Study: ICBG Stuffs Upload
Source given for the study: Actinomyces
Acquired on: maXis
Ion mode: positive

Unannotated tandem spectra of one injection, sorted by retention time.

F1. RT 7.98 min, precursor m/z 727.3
158.1 5
227.0 6
362.9 5
385.2 6
389.2 5
450.8 6
490.2 6
659.3 100
659.4 5
660.3 42
661.3 7
665.6 5
669.0 5
677.4 9
685.4 12
686.4 6
725.6 7
727.6 8

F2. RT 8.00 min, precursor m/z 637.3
141.1 8
147.1 20
159.1 10
163.0 16
189.2 11
239.0 16
261.0 10
337.0 94
338.0 18
393.1 60
394.1 8
469.1 14
525.2 39
526.2 22
581.2 100
582.2 43
583.3 8
637.3 16

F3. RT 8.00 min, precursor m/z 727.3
659.3 100
659.5 4
660.3 42
661.3 14
677.3 5
685.4 5

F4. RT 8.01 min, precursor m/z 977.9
150.3 8
159.0 12
161.1 9
166.9 8
227.0 7
296.9 7
344.2 8
345.2 7
345.3 8
354.0 7
362.9 7
431.3 8
587.4 12
659.3 100
660.3 32
661.3 13
661.3 7
721.2 7

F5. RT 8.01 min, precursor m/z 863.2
87.1 24
107.0 19
159.0 100
160.0 20
227.0 75
228.0 17
229.0 19
230.3 20
299.2 23
318.2 17
333.3 20
594.2 22
659.3 65
660.3 25
675.3 18
727.3 18
826.5 26
860.5 21

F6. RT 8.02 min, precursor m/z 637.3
141.1 22
147.1 30
159.0 27
163.0 33
189.2 29
226.9 46
297.1 23
337.0 100
351.2 24
361.2 23
393.1 59
394.1 23
469.1 39
525.2 66
526.2 25
581.2 85
582.2 31
637.3 43

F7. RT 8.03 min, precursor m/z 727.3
263.1 24
311.3 25
321.9 25
330.9 22
418.8 21
432.3 22
483.3 25
488.1 30
516.3 23
518.5 21
587.4 24
612.4 24
659.3 100
660.3 27
685.4 77
723.9 25
725.0 24
727.1 28

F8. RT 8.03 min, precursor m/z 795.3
163.9 30
184.9 37
195.1 30
227.0 38
238.9 29
272.5 36
320.9 30
362.9 34
366.9 30
426.0 36
437.2 31
443.4 32
519.4 33
654.4 31
659.3 100
659.4 35
661.3 45
795.5 40

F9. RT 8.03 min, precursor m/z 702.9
54.1 21
135.0 16
159.0 52
227.0 100
238.5 20
349.2 17
350.2 15
378.3 22
381.7 17
489.5 15
539.4 15
540.2 16
648.7 16
659.3 51
659.4 15
660.3 92
661.3 24
662.3 18

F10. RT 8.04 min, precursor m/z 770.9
114.3 21
115.1 23
155.4 24
159.0 32
176.5 21
227.0 100
228.0 23
277.7 21
294.9 23
296.9 20
309.2 21
369.3 23
373.2 21
387.2 21
399.5 24
455.1 21
556.9 25
659.4 20

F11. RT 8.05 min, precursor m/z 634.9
90.4 24
153.8 21
159.0 100
219.9 23
227.0 90
246.3 22
266.9 21
283.1 21
317.2 25
373.3 20
377.2 21
485.3 24
525.2 22
565.4 22
567.1 21
581.2 23
612.4 37
632.4 22

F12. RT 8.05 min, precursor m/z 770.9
69.3 16
99.9 16
104.7 19
159.0 51
205.8 17
227.0 100
292.2 18
299.3 15
307.2 17
354.2 15
355.2 16
362.9 24
370.9 16
504.8 15
548.4 17
750.2 18
768.5 18
770.5 17

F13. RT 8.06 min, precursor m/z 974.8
59.1 24
77.9 22
226.9 100
230.9 24
237.1 25
294.9 33
313.0 28
341.2 22
362.9 44
370.5 26
401.2 22
430.9 37
506.7 25
510.3 28
619.0 22
659.3 25
695.3 25
963.6 22

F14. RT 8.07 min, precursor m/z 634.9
125.6 27
159.0 89
177.1 32
177.4 29
194.1 32
226.9 100
305.2 35
317.0 32
323.3 26
337.0 29
469.1 28
503.4 30
529.2 28
530.5 26
597.4 30
605.5 26
611.7 34
632.1 26

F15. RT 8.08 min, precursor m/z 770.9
143.2 15
159.0 39
227.0 100
294.9 17
331.1 18
362.9 20
369.3 15
371.2 16
390.9 19
392.2 17
424.8 19
557.5 16
610.6 16
625.7 17
681.7 19
690.7 29
728.5 15
739.9 19

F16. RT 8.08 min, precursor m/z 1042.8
56.4 39
219.4 36
227.0 100
227.0 29
230.0 36
261.1 35
340.5 31
363.0 29
430.9 54
435.1 30
498.9 30
567.3 34
607.4 34
724.3 33
725.7 31
778.1 35
970.1 30
976.6 34

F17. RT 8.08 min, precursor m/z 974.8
57.5 35
124.0 35
138.1 30
159.0 93
223.1 30
227.0 100
343.3 35
352.1 30
362.9 80
430.9 55
432.0 35
498.9 32
511.3 40
631.6 29
657.2 30
696.7 29
797.2 33
943.6 31

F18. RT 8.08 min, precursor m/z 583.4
235.1 21
245.9 20
263.1 20
280.9 19
291.1 21
308.9 19
322.9 19
326.8 20
364.8 19
375.2 24
421.2 20
473.3 22
505.3 23
536.3 22
554.9 26
581.4 20
583.4 100
583.4 50

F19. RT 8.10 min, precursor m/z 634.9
47.0 22
91.0 23
98.1 19
159.0 100
161.0 25
193.0 18
227.0 73
250.1 17
293.2 23
313.2 19
351.2 17
390.9 19
424.2 18
482.8 26
501.3 22
603.4 19
631.0 18
632.4 18

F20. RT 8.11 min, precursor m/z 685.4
159.0 21
238.1 21
352.2 22
403.3 21
439.2 21
464.8 20
470.3 20
511.3 20
532.0 22
550.8 23
598.5 21
643.3 55
649.9 29
661.5 22
682.4 24
683.8 24
685.4 100
685.7 25

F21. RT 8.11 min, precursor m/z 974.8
159.0 27
165.1 16
225.4 18
227.0 100
227.0 18
227.0 16
230.9 19
305.1 19
345.1 22
362.9 45
366.9 30
382.9 17
430.9 31
436.9 17
463.1 18
506.3 16
541.8 21
568.9 18

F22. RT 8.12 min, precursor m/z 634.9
87.3 20
156.2 20
159.0 51
163.1 25
179.1 20
227.0 100
229.0 25
295.0 24
307.2 23
385.2 25
391.8 23
487.4 23
600.4 26
614.7 20
615.7 20
621.3 28
631.3 19
634.9 20

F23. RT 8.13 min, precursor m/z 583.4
104.2 14
160.0 15
196.2 11
199.2 10
223.9 10
240.9 13
307.3 10
345.9 10
361.3 10
375.1 11
389.3 13
403.8 11
422.8 12
450.7 11
581.4 12
581.5 12
583.3 12
583.4 100

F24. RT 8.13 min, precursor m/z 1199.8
159.0 27
223.1 27
227.0 100
242.9 26
301.2 23
362.9 23
430.9 22
459.2 26
465.2 37
593.8 23
698.6 22
746.5 27
804.8 34
847.5 23
874.0 30
882.7 22
899.7 23
1199.8 56

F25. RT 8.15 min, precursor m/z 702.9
101.5 15
158.7 15
159.0 75
170.1 15
195.1 15
226.9 100
227.0 17
242.9 15
309.2 17
362.9 18
381.3 15
410.1 18
437.2 17
564.4 15
591.4 19
640.5 16
659.3 21
700.0 29

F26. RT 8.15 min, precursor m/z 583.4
92.0 20
222.9 15
235.1 18
236.1 17
249.2 19
282.1 18
330.9 17
391.2 18
402.4 16
419.2 16
425.2 15
483.3 16
506.3 15
524.3 17
525.4 15
553.2 16
554.4 15
583.4 100

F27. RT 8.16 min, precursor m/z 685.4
64.8 32
109.0 36
159.0 33
160.0 31
173.1 34
226.9 31
235.1 30
292.4 32
335.2 30
417.4 31
452.8 36
584.9 41
641.7 34
648.9 32
663.8 36
682.5 32
685.4 100
685.6 39

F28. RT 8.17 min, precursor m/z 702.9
67.8 16
69.6 16
91.0 15
147.0 16
159.0 62
159.0 16
227.0 100
227.0 21
237.2 14
278.1 15
287.2 14
362.9 20
528.3 16
585.5 16
640.6 14
688.1 16
701.0 18
703.0 16

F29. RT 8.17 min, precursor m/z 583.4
108.0 12
173.1 12
207.1 15
241.9 15
258.8 17
260.4 13
263.9 15
290.4 14
313.2 14
329.2 13
452.8 15
461.4 12
507.3 14
515.2 13
530.3 13
538.8 13
581.4 12
583.4 100

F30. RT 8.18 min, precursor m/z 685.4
62.7 16
139.2 16
153.0 25
321.2 16
323.2 17
345.2 19
456.8 21
518.4 18
553.4 17
557.4 21
648.9 19
663.8 22
664.5 22
667.5 21
683.6 40
685.4 100
685.6 18
685.6 20

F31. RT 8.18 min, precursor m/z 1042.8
103.7 28
119.0 30
161.0 28
223.1 25
226.9 100
296.0 26
328.3 28
362.9 57
404.3 26
410.4 26
430.9 43
431.9 26
563.1 25
603.6 30
702.8 34
844.7 26
1041.2 25
1042.7 38

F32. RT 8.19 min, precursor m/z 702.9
98.9 13
131.3 13
133.0 22
159.0 51
179.1 14
180.1 15
216.9 14
223.1 12
227.0 100
227.1 16
279.2 12
307.2 12
372.2 14
397.3 12
533.3 12
675.7 14
677.8 14
703.1 12

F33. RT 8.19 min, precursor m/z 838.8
61.9 20
73.5 21
91.0 23
94.9 17
125.1 26
159.0 63
181.1 18
227.0 100
277.1 18
294.9 23
343.2 19
362.9 27
430.9 25
431.0 20
443.3 20
462.4 21
515.4 20
646.7 17

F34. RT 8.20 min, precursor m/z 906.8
132.0 24
133.2 18
156.5 20
159.0 61
187.1 18
227.0 100
294.9 45
298.9 18
362.9 47
382.9 18
430.9 27
482.3 21
498.9 20
541.4 20
552.8 23
636.0 24
702.5 20
752.0 18

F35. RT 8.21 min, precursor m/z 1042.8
80.6 27
133.4 29
139.1 27
158.6 27
177.3 24
227.0 100
228.0 26
358.8 28
362.9 55
362.9 39
430.9 25
501.4 24
522.2 25
534.0 25
634.9 29
661.4 30
665.6 28
685.4 25

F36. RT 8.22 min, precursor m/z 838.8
49.3 10
66.7 12
70.9 11
115.4 11
138.4 10
159.0 36
164.6 11
227.0 100
362.9 40
365.9 13
391.2 15
400.2 14
427.9 10
483.0 10
484.1 10
488.2 11
499.5 10
594.8 10

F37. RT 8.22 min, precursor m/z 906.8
72.4 14
115.1 18
116.9 18
130.4 14
177.1 14
226.9 100
290.9 15
294.9 20
323.0 16
331.2 14
362.9 54
430.9 42
475.3 16
549.9 14
635.8 15
703.0 14
799.8 14
903.6 15

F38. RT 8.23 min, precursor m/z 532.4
96.1 41
135.0 57
159.0 100
191.2 57
247.1 47
281.1 54
314.1 61
321.2 49
367.9 47
391.2 53
408.2 39
461.4 50
495.4 44
510.3 44
529.4 61
530.5 63
532.3 49
532.4 100

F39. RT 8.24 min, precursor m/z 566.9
71.2 20
124.5 20
158.0 23
159.0 92
161.0 20
164.1 20
177.2 20
226.7 23
227.0 100
227.0 19
231.1 18
293.1 19
322.9 21
344.9 23
347.2 19
449.2 17
487.4 21
491.3 18

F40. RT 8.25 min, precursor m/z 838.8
46.8 24
110.3 20
159.0 65
217.1 20
227.0 100
227.0 20
272.5 18
294.9 21
295.2 20
362.9 36
407.3 27
410.7 19
430.9 38
510.3 26
520.3 21
527.5 21
529.3 19
631.3 20

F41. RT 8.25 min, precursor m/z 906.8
70.2 21
134.9 17
159.0 33
212.5 16
218.1 16
227.0 100
227.9 25
306.8 15
309.9 16
311.3 16
362.9 50
389.1 19
430.9 32
486.2 25
498.9 16
566.9 17
571.5 16
768.1 17

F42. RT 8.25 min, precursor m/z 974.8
57.5 14
143.4 15
151.0 14
159.0 22
161.3 14
219.0 12
227.0 100
229.0 13
264.0 13
294.9 13
362.9 69
378.3 12
430.9 15
481.8 15
505.3 14
598.4 14
671.4 13
766.2 13

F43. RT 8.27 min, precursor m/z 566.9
116.7 17
145.1 17
149.1 17
159.0 79
175.0 22
226.9 100
227.1 17
235.1 16
236.1 19
252.9 32
294.9 19
297.1 17
301.2 17
385.1 21
387.2 16
410.3 19
435.3 16
566.6 17

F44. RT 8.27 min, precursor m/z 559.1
159.0 21
206.2 22
263.2 22
312.9 22
330.9 26
348.5 27
358.1 22
365.2 24
371.2 28
390.5 28
393.8 22
403.2 24
405.8 24
418.8 22
552.2 30
559.1 100
559.3 23
559.5 22

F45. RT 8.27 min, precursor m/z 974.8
159.0 28
214.1 19
227.0 100
227.1 20
242.9 19
362.9 60
430.9 42
437.1 18
471.8 19
498.9 47
628.8 18
640.0 19
679.7 20
746.7 19
749.0 28
757.4 23
797.5 19
971.7 32

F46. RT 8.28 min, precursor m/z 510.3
121.1 76
134.3 100
223.1 68
227.0 66
230.9 57
263.2 62
305.9 51
357.3 60
359.3 72
372.1 54
421.2 62
433.7 89
434.3 69
488.0 72
507.3 97
508.3 53
510.2 92
510.4 93

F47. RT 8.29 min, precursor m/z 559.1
49.0 56
105.1 47
240.9 80
241.9 53
262.9 47
266.9 52
334.9 52
358.3 47
435.2 45
445.3 55
457.9 50
484.5 44
502.4 49
557.3 49
557.4 66
559.1 75
559.4 100
559.5 77

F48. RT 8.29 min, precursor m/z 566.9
91.0 40
105.3 17
143.9 18
159.0 60
160.0 18
162.9 16
166.3 19
207.0 17
227.0 100
251.1 20
266.9 17
307.2 18
322.9 19
531.3 24
532.4 20
533.4 19
563.4 18
566.6 17

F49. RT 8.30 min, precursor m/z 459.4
156.0 11
191.0 13
195.1 12
247.2 14
256.1 13
330.9 11
332.4 12
347.1 16
401.3 12
403.3 18
443.3 21
451.2 12
457.2 17
457.3 100
459.3 14
459.3 38
459.4 15
459.5 14

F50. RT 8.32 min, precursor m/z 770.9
57.9 17
66.8 16
149.4 16
158.6 16
159.0 73
163.8 18
164.9 16
170.3 16
221.1 17
226.9 100
233.1 18
321.2 16
362.9 24
389.2 17
428.3 27
430.9 20
432.4 19
738.5 21

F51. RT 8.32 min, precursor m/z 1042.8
153.9 30
159.0 48
184.9 22
227.0 100
227.0 35
354.2 28
362.9 58
363.9 23
374.0 23
430.9 67
432.9 23
456.3 23
487.4 25
498.9 39
500.9 26
565.2 24
567.0 25
601.8 24

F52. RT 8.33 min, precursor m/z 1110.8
137.1 21
147.0 21
159.0 26
226.9 100
228.0 23
263.1 24
294.9 53
430.9 46
445.1 26
447.9 28
503.2 28
555.4 25
566.9 43
625.9 21
681.8 21
714.2 28
719.3 23
796.8 24

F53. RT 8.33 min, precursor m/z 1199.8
84.5 25
219.2 30
219.2 25
227.0 28
228.0 25
315.1 38
351.3 25
363.0 28
402.4 25
472.9 24
539.3 28
590.8 30
656.4 28
667.7 27
843.5 25
860.4 32
1199.8 100
1199.9 29

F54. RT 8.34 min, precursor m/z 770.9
84.2 13
88.9 11
96.7 12
133.7 11
158.8 11
159.0 47
160.0 10
193.1 11
227.0 100
228.0 10
263.1 10
294.9 10
314.9 11
362.9 52
430.9 19
441.3 10
471.9 12
536.2 12

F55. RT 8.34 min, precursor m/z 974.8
48.4 24
53.1 25
61.8 25
134.1 23
158.0 23
159.0 63
163.0 25
227.0 100
267.2 23
294.9 34
296.0 28
307.2 26
362.9 47
372.2 27
430.9 53
431.9 36
434.9 44
616.3 25

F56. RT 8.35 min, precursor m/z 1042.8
159.0 17
205.0 19
227.0 100
229.0 15
242.9 12
270.9 15
362.9 21
363.9 13
430.9 50
431.9 13
459.4 12
584.3 14
666.8 14
717.7 16
773.7 12
819.7 15
839.9 13
1040.7 17

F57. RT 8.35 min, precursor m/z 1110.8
227.0 100
242.9 21
345.1 19
362.9 73
388.3 20
430.9 37
463.2 20
485.3 19
498.9 30
499.0 20
502.9 20
548.3 21
564.3 26
618.8 20
634.9 20
635.9 19
724.9 19
842.5 20

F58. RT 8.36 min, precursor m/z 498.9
51.7 30
91.0 49
159.0 100
160.0 65
162.9 49
192.1 25
200.9 24
211.1 28
226.9 40
298.9 31
305.2 24
313.2 27
387.3 25
390.8 24
417.3 32
430.9 26
496.3 41
496.8 29

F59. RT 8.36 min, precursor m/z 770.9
50.6 10
123.1 10
146.1 10
157.0 10
159.0 33
159.0 11
163.0 10
227.0 100
228.0 11
329.2 11
362.9 15
422.5 13
439.2 12
498.9 10
523.1 9
557.8 10
573.5 11
745.8 10

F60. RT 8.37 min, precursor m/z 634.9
91.0 12
102.9 13
141.6 15
159.0 49
211.2 16
227.0 100
253.0 13
362.9 18
367.2 13
372.2 12
372.3 16
402.9 12
404.2 13
466.9 15
473.3 12
614.8 15
634.7 15
634.9 12

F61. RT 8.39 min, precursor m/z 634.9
91.0 11
123.6 9
137.1 9
144.0 10
159.0 100
221.1 11
227.0 48
228.0 13
234.2 11
237.1 9
258.1 10
298.9 11
309.2 10
454.3 10
503.4 11
520.4 9
589.4 11
634.9 18

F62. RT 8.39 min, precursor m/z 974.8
69.3 17
113.1 18
129.0 19
159.0 34
227.0 100
227.0 19
294.9 25
334.0 17
357.2 17
362.9 28
430.9 34
434.3 20
434.9 17
498.9 17
566.9 17
591.5 17
734.7 18
909.6 18

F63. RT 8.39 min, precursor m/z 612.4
168.3 22
205.0 25
227.0 22
257.9 21
278.9 23
280.3 26
311.3 21
320.9 23
361.3 25
366.8 23
438.8 28
472.3 22
547.4 24
553.0 26
609.4 22
609.7 35
612.4 100
612.7 26

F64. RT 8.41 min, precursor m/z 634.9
91.0 22
124.1 26
138.1 23
159.0 53
209.1 22
220.5 22
227.0 100
333.1 21
363.0 21
403.3 22
565.3 22
610.4 21
631.6 21
632.6 20
632.9 20
633.1 19
634.9 42
635.0 21

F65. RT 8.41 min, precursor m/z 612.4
108.1 17
147.1 15
255.2 16
319.9 16
336.2 13
336.9 14
351.2 13
416.9 16
476.8 14
502.3 13
523.5 14
555.4 14
563.9 13
576.4 13
610.1 15
612.4 100
612.5 16
612.8 16

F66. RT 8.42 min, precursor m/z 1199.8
159.0 43
227.0 41
302.2 44
320.1 55
369.2 41
385.3 44
391.3 48
437.2 39
535.4 43
647.4 47
656.3 40
692.8 44
804.1 46
853.9 52
857.6 46
921.6 49
1196.2 41
1199.8 100

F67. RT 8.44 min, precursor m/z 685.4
153.2 11
302.1 10
319.2 11
356.3 13
389.3 13
405.0 11
410.6 11
459.3 11
513.3 10
666.8 11
683.5 20
683.6 12
683.6 21
685.2 12
685.4 100
685.5 16
685.6 19
685.6 15

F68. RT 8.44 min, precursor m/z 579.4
161.1 13
191.2 15
193.1 14
210.1 13
301.2 100
319.2 15
369.2 18
373.2 18
399.3 17
404.2 15
425.2 15
468.2 14
473.4 14
519.3 14
523.4 14
576.9 18
577.4 15
577.9 17

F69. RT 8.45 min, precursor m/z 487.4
191.1 22
202.1 31
209.1 23
219.1 23
260.6 23
263.1 23
269.1 30
288.1 22
361.2 22
363.3 25
401.3 24
419.2 26
431.3 23
474.6 22
485.4 23
485.4 37
487.4 37
487.4 100

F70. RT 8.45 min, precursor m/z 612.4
97.2 18
308.2 18
320.1 18
356.1 18
375.2 22
387.3 20
401.1 24
488.3 20
530.3 18
539.3 20
550.4 21
579.4 19
609.3 21
609.4 21
610.4 31
610.4 21
612.4 100
612.5 23

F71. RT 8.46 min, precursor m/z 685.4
95.0 13
105.2 16
248.2 11
251.1 10
275.2 11
278.1 14
291.2 12
327.1 10
349.2 13
371.3 10
446.3 10
456.2 10
542.8 11
651.5 12
682.5 10
683.4 10
683.5 12
685.4 100

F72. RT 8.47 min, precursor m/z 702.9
79.7 15
159.0 54
176.6 17
200.9 12
227.0 100
227.9 23
232.2 13
291.9 13
371.2 13
556.1 13
639.5 14
672.4 13
699.5 24
700.3 13
700.5 24
702.5 13
702.6 20
702.8 13

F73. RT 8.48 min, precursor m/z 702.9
47.2 12
91.0 11
91.0 11
118.4 11
123.1 12
159.0 78
177.1 14
178.4 12
184.1 12
223.9 11
227.0 100
228.0 13
240.9 12
301.3 13
425.8 11
500.4 15
701.0 13
702.5 16

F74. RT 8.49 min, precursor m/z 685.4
109.6 20
123.1 20
133.0 19
159.0 33
165.1 23
214.4 24
226.9 18
331.1 17
361.2 24
417.4 22
471.4 19
559.3 20
568.8 18
669.4 20
683.4 29
683.8 21
685.4 100
685.6 22
